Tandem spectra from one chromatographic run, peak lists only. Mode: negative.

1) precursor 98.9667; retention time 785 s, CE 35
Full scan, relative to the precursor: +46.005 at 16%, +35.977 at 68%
over 40%:
60.9926 59.0134
10 to 40%:
77.9630 85.0383

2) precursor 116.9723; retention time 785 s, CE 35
over 40%:
59.0134 73.0290 75.0080 63.0155
10 to 40%:
69.0129

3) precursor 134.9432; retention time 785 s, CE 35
over 40%:
59.0134 71.7523 52.3129

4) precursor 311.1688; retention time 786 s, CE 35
over 40%:
311.1680 183.0116 59.0134
10 to 40%:
150.0077 150.0013 302.7681 86.9000 70.0742 222.8457 82.0032 61.9922

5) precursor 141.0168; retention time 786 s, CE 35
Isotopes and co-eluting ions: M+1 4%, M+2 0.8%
over 40%:
59.0135

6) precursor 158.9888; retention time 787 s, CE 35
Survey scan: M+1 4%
over 40%:
59.0135
up to 10%:
61.0176 60.9926 60.0167

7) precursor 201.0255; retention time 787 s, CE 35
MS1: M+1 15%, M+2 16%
over 40%:
59.0135
up to 10%:
104.0601 80.0375 78.0064

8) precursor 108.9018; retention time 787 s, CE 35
over 40%:
81.0021 101.6387

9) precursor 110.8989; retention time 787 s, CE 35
over 40%:
102.8816 62.6111 100.3794

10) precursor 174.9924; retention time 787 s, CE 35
over 40%:
59.0135
10 to 40%:
133.8750 84.9163 98.9547

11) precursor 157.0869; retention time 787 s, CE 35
over 40%:
59.0135

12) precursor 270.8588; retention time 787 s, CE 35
over 40%:
141.0134 73.9673 261.0661 71.9023

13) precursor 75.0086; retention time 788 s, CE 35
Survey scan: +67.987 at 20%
over 40%:
75.0083 51.1192 71.4137 52.3609 61.7855

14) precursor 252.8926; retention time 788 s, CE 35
over 40%:
59.0134 204.9554 75.9831 199.0907 71.0747

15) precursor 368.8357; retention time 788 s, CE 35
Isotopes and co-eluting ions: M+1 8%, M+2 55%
over 40%:
149.9974 132.9457 247.7833 69.1022

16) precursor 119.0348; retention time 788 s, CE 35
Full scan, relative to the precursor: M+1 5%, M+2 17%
over 40%:
59.0135

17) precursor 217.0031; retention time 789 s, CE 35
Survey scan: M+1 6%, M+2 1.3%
over 40%:
59.0135
10 to 40%:
174.9918
up to 10%:
85.0272 79.0491

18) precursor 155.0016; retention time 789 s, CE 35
over 40%:
59.0135
up to 10%:
76.9695

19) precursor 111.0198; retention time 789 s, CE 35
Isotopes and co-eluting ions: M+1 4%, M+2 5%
over 40%:
111.0196 55.8499 77.3252 82.4463 51.1133 59.8230 58.4506 66.4316 84.8533

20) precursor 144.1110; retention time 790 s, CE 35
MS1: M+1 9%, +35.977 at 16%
over 40%:
61.9879 130.0361 124.1063 70.0862

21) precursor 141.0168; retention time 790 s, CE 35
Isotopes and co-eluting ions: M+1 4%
over 40%:
59.0135

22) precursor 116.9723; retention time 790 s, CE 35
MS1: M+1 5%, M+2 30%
over 40%:
59.0134 73.0291 99.9250 50.9055 98.0501

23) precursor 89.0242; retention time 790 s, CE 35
over 40%:
89.0239
10 to 40%:
66.0893 59.4089 79.8400 54.4482 51.1106 52.3939

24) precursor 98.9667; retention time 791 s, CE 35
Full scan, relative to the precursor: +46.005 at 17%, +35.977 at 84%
over 40%:
60.9927
10 to 40%:
59.0134 70.3997 62.0040 74.6210 59.2279 94.3085 55.6318 54.7321

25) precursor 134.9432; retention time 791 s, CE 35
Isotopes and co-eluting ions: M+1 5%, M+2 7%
over 40%:
59.0134 107.0355 53.8989 112.0853
10 to 40%:
94.8926 65.9982

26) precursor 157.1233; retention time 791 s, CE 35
over 40%:
59.0135

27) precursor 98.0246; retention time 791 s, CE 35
over 40%:
54.0357 72.6760 79.6050 85.2325 77.9048

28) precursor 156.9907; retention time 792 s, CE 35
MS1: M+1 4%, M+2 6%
over 40%:
59.0135

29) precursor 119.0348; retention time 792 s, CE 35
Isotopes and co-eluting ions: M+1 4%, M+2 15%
over 40%:
59.0135

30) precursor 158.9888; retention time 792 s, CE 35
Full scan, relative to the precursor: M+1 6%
over 40%:
59.0135
up to 10%:
61.0176 60.0167

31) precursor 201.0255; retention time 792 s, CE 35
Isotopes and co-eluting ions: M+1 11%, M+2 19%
over 40%:
59.0135
up to 10%:
118.9293 83.9514 108.8768 50.9135

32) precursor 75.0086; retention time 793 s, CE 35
over 40%:
75.0083 58.3630 62.3442 70.3607 64.2364

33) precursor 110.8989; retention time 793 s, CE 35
over 40%:
79.7878 108.6543 101.3172 73.4635 76.3171

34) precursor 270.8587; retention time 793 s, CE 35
over 40%:
59.0133 115.1297 51.9604 196.9969 128.8846

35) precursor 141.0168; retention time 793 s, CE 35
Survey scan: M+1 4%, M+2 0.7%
over 40%:
59.0135

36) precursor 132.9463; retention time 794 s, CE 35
over 40%:
59.0135
10 to 40%:
109.9538 75.8858 53.0598 86.9368

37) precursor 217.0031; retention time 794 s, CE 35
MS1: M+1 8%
over 40%:
59.0135
10 to 40%:
174.9918
up to 10%:
217.0029 96.1266 107.0041

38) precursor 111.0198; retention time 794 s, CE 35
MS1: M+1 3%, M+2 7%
over 40%:
111.0194 104.6928 87.6371 59.1515 80.1302
10 to 40%:
65.1306 54.0880 79.6590 88.4305

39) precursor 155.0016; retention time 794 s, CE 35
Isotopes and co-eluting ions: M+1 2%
over 40%:
59.0135
up to 10%:
76.9698

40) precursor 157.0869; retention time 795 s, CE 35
over 40%:
59.0135

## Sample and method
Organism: Vibrio cholerae
Instrument: Thermo Fusion Orbitrap
Material: bacterial cells
Method: hilic neg
Strain: N16961 background
This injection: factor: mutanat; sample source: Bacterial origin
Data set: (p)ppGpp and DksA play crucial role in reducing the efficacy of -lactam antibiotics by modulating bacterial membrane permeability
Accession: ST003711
